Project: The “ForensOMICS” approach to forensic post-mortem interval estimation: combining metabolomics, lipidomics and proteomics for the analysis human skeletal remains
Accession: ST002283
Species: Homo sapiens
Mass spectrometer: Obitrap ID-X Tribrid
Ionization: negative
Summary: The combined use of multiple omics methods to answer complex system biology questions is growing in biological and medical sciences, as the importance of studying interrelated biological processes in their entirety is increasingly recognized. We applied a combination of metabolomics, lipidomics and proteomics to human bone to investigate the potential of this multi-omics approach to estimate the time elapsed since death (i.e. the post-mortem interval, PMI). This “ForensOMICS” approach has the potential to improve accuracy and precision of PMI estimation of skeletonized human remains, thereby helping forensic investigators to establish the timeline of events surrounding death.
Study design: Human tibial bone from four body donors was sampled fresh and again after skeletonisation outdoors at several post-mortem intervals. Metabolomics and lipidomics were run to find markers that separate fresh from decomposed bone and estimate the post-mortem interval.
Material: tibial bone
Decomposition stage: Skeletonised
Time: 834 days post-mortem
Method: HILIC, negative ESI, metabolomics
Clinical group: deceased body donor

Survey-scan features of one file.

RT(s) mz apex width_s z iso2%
255 1003.836 3.0e4 6 1 -
256 849.522 7.8e4 6 - -
256 782.568 4.1e4 3 - -
256 773.459 3.5e4 5 1 -
256 803.519 2.7e4 7 - -
257 837.465 5.6e4 6 1 -
257 828.514 3.7e4 6 - -
257 985.717 3.2e4 7 1 -
257 1075.893 3.0e4 5 1 -
257 867.603 3.8e4 7 1 -
257 845.503 3.1e4 5 - -
258 858.570 2.6e4 14 - -
258 850.526 3.8e4 6 - -
258 771.461 3.4e4 7 - -
258 516.836 2.5e4 12 - -
259 807.582 1.1e5 7 - -
259 833.549 8.8e4 7 1 -
259 541.481 4.9e4 7 - -
259 775.557 4.7e4 14 - -
259 531.437 4.3e4 9 1 -
259 881.540 4.0e4 8 - -
259 797.476 3.7e4 5 - -
259 863.479 3.6e4 8 1 -
259 799.475 3.4e4 9 - -
259 542.485 2.8e4 5 - -
259 503.326 2.5e4 7 - -
260 718.553 7.5e4 7 - -
260 588.464 4.0e4 6 1 -
260 546.332 3.2e4 5 - -
260 829.533 3.1e4 4 1 -
260 529.341 2.5e4 7 - -
261 782.553 9.0e4 8 - -
261 875.538 7.9e4 8 1 -
261 757.532 7.6e4 7 - -
261 723.525 5.6e4 5 - -
261 808.585 5.3e4 7 - -
261 929.622 2.7e4 9 - -
261 398.370 2.5e4 19 - -
262 618.475 7.7e4 6 1 -
262 382.273 4.8e4 6 1 -
262 857.565 4.5e4 14 - -
262 889.533 2.6e4 7 - -
262 485.398 4.6e4 9 1 -
263 1011.731 3.4e4 8 1 -
264 469.911 3.2e4 42 - -
264 1035.630 2.5e4 5 - -
264 757.564 2.4e4 6 - -
264 756.562 2.9e4 8 - -
264 991.774 2.7e4 7 1 -
265 507.367 4.8e4 7 1 -
265 459.325 9.6e4 6 1 -
265 545.503 2.8e4 7 - -
266 397.367 7.7e4 23 - -
266 1053.632 3.8e4 8 1 50
266 1065.635 5.0e4 6 - -
266 779.543 3.6e4 15 - -
266 632.490 2.6e4 5 - -
267 1049.629 1.2e5 8 1 33
267 1075.652 4.4e4 9 1 -
267 1079.651 3.7e4 7 1 -
267 1067.633 3.2e4 6 1 -
267 1040.604 2.8e4 8 1 -
267 646.794 2.6e4 30 - -
267 1033.785 2.4e4 8 1 -
268 665.497 8.6e4 7 1 -
268 487.331 2.8e4 6 - -
269 1066.635 3.6e4 8 - -
269 1039.601 3.0e4 7 - -
270 580.470 2.9e4 9 - -
270 536.502 6.4e4 6 1 -
270 653.454 2.8e4 5 1 -
270 903.548 2.8e4 12 - -
270 953.209 2.4e4 5 - -
272 539.466 3.4e4 10 - -
272 361.124 4.8e4 104 - -
273 789.571 6.5e4 13 - -
275 790.575 3.3e4 12 - -
275 737.541 1.1e5 8 1 -
275 727.512 7.2e4 7 1 45
275 851.517 5.5e4 6 - -
275 649.500 2.7e4 7 - -
276 579.497 5.0e4 6 - -
276 1113.636 3.9e4 6 - -
276 1123.665 3.7e4 7 - -
276 1135.703 3.5e4 7 1 -
276 1040.623 2.6e4 8 1 -
278 522.320 5.9e4 5 - -
278 1114.639 4.0e4 6 1 -
278 562.518 3.7e4 16 - -
278 1039.618 3.4e4 8 - -
278 473.362 3.4e4 8 1 -
278 580.500 2.8e4 7 - -
278 1124.668 2.5e4 7 - -
279 619.307 1.0e5 6 1 18
279 495.301 2.5e4 5 - -
279 1035.702 5.5e4 6 1 -
280 724.809 3.4e4 77 - -
280 523.324 2.5e4 5 - -
281 602.480 2.9e4 8 - -
282 418.286 4.3e4 5 - -
